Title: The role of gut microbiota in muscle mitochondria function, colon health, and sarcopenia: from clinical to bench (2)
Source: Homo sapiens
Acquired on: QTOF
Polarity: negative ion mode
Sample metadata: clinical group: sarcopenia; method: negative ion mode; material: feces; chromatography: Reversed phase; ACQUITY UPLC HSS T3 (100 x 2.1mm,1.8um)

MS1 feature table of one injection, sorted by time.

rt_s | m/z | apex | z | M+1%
260 | 120.075 | 8.0e2 | - | -
260 | 263.096 | 6.2e2 | - | -
260 | 331.156 | 4.9e2 | - | -
260 | 358.149 | 3.3e2 | - | -
260 | 233.139 | 2.5e2 | - | -
261 | 448.208 | 4.4e2 | - | -
261 | 241.107 | 3.6e2 | - | -
261 | 983.989 | 3.0e2 | - | -
261 | 145.862 | 2.8e2 | - | -
262 | 85.030 | 5.7e2 | - | -
262 | 395.196 | 4.7e2 | - | -
262 | 154.087 | 3.5e2 | - | -
262 | 283.967 | 3.4e2 | - | -
262 | 1036.993 | 2.8e2 | - | -
262 | 223.841 | 6.7e2 | - | -
263 | 265.108 | 7.9e2 | - | -
263 | 193.816 | 4.9e2 | - | -
263 | 466.291 | 3.1e2 | - | -
263 | 273.117 | 4.1e2 | - | -
264 | 441.828 | 1.2e3 | - | -
264 | 439.831 | 1.2e3 | - | -
264 | 248.979 | 8.8e2 | - | -
264 | 479.264 | 7.6e2 | - | -
264 | 323.975 | 5.6e2 | - | -
264 | 319.977 | 3.8e2 | - | -
264 | 347.243 | 2.9e2 | - | -
265 | 313.959 | 1.2e3 | - | -
265 | 209.079 | 1.2e3 | - | -
265 | 343.212 | 8.4e2 | - | -
265 | 273.170 | 8.2e2 | - | -
265 | 288.039 | 7.5e2 | - | -
265 | 232.984 | 5.5e2 | - | -
265 | 169.086 | 5.1e2 | - | -
265 | 351.932 | 4.2e2 | - | -
265 | 323.012 | 3.4e2 | - | -
265 | 268.953 | 2.6e2 | - | -
265 | 173.082 | 1.1e3 | - | -
265 | 514.892 | 2.8e2 | - | -
266 | 420.018 | 6.6e2 | - | -
266 | 210.078 | 6.0e2 | - | -
266 | 455.995 | 4.9e2 | - | -
266 | 457.993 | 4.5e2 | - | -
266 | 113.988 | 3.1e2 | - | -
266 | 345.227 | 2.9e2 | - | -
266 | 345.134 | 3.7e2 | - | -
267 | 373.153 | 1.3e3 | - | -
267 | 427.069 | 1.1e3 | - | -
267 | 136.077 | 9.7e2 | - | -
267 | 351.085 | 7.9e2 | - | -
267 | 365.079 | 7.9e2 | - | -
267 | 375.147 | 4.7e2 | - | -
267 | 449.050 | 4.4e2 | - | -
267 | 449.159 | 3.6e2 | - | -
267 | 367.074 | 3.1e2 | - | -
267 | 257.166 | 8.7e2 | - | -
267 | 414.079 | 5.7e2 | - | -
267 | 275.176 | 5.4e2 | - | -
267 | 489.944 | 5.3e2 | - | -
267 | 491.941 | 4.1e2 | - | -
268 | 201.802 | 9.0e2 | - | -
268 | 353.170 | 4.5e2 | - | -
268 | 158.847 | 4.3e2 | - | -
268 | 560.269 | 4.3e2 | - | -
268 | 289.193 | 4.2e2 | - | -
269 | 497.273 | 1.2e3 | - | -
269 | 349.176 | 8.3e2 | - | -
269 | 444.186 | 7.2e2 | - | -
269 | 379.185 | 4.3e2 | - | -
269 | 189.957 | 3.7e2 | - | -
269 | 220.115 | 9.0e2 | - | -
270 | 556.239 | 1.0e3 | - | -
270 | 529.219 | 5.6e2 | - | -
270 | 122.894 | 4.1e2 | - | -
270 | 280.124 | 4.0e2 | - | -
270 | 231.122 | 2.8e2 | - | -
270 | 173.012 | 2.5e2 | - | -
270 | 184.098 | 3.6e2 | - | -
270 | 515.224 | 3.4e2 | - | -
271 | 373.153 | 1.1e3 | - | -
271 | 229.144 | 5.6e2 | - | -
271 | 477.248 | 5.3e2 | - | -
271 | 160.106 | 4.4e2 | - | -
271 | 241.107 | 3.5e2 | - | -
271 | 981.016 | 3.4e2 | - | -
271 | 199.097 | 3.3e2 | - | -
272 | 146.966 | 1.2e3 | - | -
272 | 212.129 | 7.3e2 | - | -
272 | 486.237 | 6.9e2 | - | -
272 | 283.967 | 5.1e2 | - | -
272 | 227.129 | 4.8e2 | - | -
272 | 147.048 | 4.1e2 | - | -
272 | 233.139 | 3.4e2 | - | -
272 | 243.897 | 4.1e2 | - | -
273 | 480.032 | 1.0e3 | - | -
273 | 482.026 | 8.5e2 | - | -
273 | 355.168 | 6.4e2 | - | -
273 | 201.888 | 3.6e2 | - | -
273 | 198.907 | 3.1e2 | - | -
273 | 170.884 | 2.7e2 | - | -
273 | 285.965 | 3.6e2 | - | -
273 | 258.819 | 3.5e2 | - | -
274 | 201.025 | 3.5e2 | - | -
274 | 381.197 | 3.4e2 | - | -
274 | 119.947 | 3.2e2 | - | -
274 | 331.154 | 5.7e2 | - | -
275 | 349.176 | 1.2e3 | - | -
275 | 484.021 | 5.2e2 | - | -
275 | 983.991 | 3.0e2 | - | -
275 | 335.161 | 1.1e3 | - | -
275 | 275.177 | 5.9e2 | - | -
276 | 297.883 | 1.0e3 | - | -
276 | 400.171 | 7.6e2 | - | -
276 | 419.149 | 6.1e2 | - | -
276 | 329.103 | 5.9e2 | - | -
276 | 259.155 | 5.7e2 | - | -
276 | 194.083 | 5.1e2 | - | -
276 | 432.032 | 4.9e2 | - | -
276 | 198.078 | 4.4e2 | - | -
276 | 201.113 | 3.9e2 | - | -
276 | 299.880 | 3.8e2 | - | -
276 | 257.139 | 3.1e2 | - | -
276 | 347.242 | 2.5e2 | - | -
276 | 295.886 | 1.3e3 | - | -
276 | 217.048 | 1.3e3 | - | -
276 | 317.150 | 1.1e3 | - | -
276 | 307.167 | 8.8e2 | - | -
276 | 166.087 | 8.1e2 | - | -
276 | 369.064 | 6.4e2 | - | -
276 | 372.039 | 6.3e2 | - | -
276 | 277.920 | 6.1e2 | - | -
276 | 254.994 | 6.0e2 | - | -
276 | 303.171 | 5.1e2 | - | -
276 | 298.982 | 4.8e2 | - | -
276 | 643.368 | 4.7e2 | - | -
276 | 355.896 | 4.2e2 | - | -
276 | 434.028 | 4.1e2 | - | -
276 | 275.129 | 3.6e2 | - | -
276 | 441.131 | 3.5e2 | - | -
276 | 416.167 | 3.0e2 | - | -
277 | 293.034 | 9.9e2 | - | -
277 | 296.008 | 8.9e2 | - | -
277 | 193.004 | 6.8e2 | - | -
277 | 356.134 | 5.8e2 | - | -
277 | 315.181 | 4.2e2 | - | -
277 | 279.916 | 4.1e2 | - | -
277 | 406.158 | 3.4e2 | - | -
277 | 182.082 | 6.4e2 | - | -
277 | 418.003 | 4.1e2 | - | -
278 | 334.027 | 7.0e2 | - | -
278 | 267.121 | 4.5e2 | - | -
278 | 256.822 | 3.7e2 | - | -
278 | 370.003 | 3.6e2 | - | -
278 | 271.965 | 3.5e2 | - | -
279 | 345.227 | 5.7e2 | - | -
279 | 493.218 | 3.2e2 | - | -
279 | 285.963 | 2.6e2 | - | -
279 | 222.831 | 6.6e2 | - | -
279 | 235.100 | 5.9e2 | - | -
280 | 209.949 | 1.2e3 | - | -
280 | 233.085 | 5.0e2 | - | -
280 | 197.903 | 4.4e2 | - | -
280 | 241.107 | 3.8e2 | - | -
280 | 449.189 | 3.8e2 | - | -
280 | 387.167 | 3.2e2 | - | -
280 | 1036.992 | 3.1e2 | - | -
280 | 220.846 | 5.0e2 | - | -
280 | 130.066 | 4.2e2 | - | -
281 | 955.968 | 3.6e2 | - | -
281 | 141.017 | 6.4e2 | - | -
281 | 195.933 | 5.1e2 | - | -
281 | 243.898 | 4.1e2 | - | -
281 | 189.957 | 3.5e2 | - | -
281 | 981.016 | 3.2e2 | - | -
281 | 122.894 | 2.6e2 | - | -
282 | 347.149 | 7.9e2 | - | -
282 | 333.145 | 4.2e2 | - | -
282 | 393.893 | 3.9e2 | - | -
282 | 214.146 | 3.2e2 | - | -
282 | 287.149 | 3.1e2 | - | -
283 | 317.197 | 6.3e2 | - | -
283 | 615.315 | 1.0e3 | 1 | 53
283 | 713.280 | 9.9e2 | 1 | 36
283 | 609.327 | 7.0e2 | 1 | 46
283 | 693.260 | 5.3e2 | - | -
283 | 239.129 | 5.0e2 | - | -
283 | 367.988 | 4.9e2 | - | -
283 | 414.186 | 4.1e2 | - | -
283 | 643.332 | 4.0e2 | - | -
284 | 694.275 | 1.0e3 | 1 | 37
284 | 627.337 | 6.6e2 | - | -
284 | 225.112 | 5.3e2 | - | -
284 | 493.217 | 3.5e2 | - | -
284 | 565.214 | 3.0e2 | - | -
284 | 221.079 | 5.1e2 | - | -
284 | 736.239 | 4.2e2 | - | -
284 | 380.146 | 2.9e2 | - | -
285 | 484.207 | 7.0e2 | - | -
285 | 654.309 | 4.1e2 | - | -
285 | 502.218 | 3.6e2 | - | -
285 | 408.222 | 3.0e2 | - | -
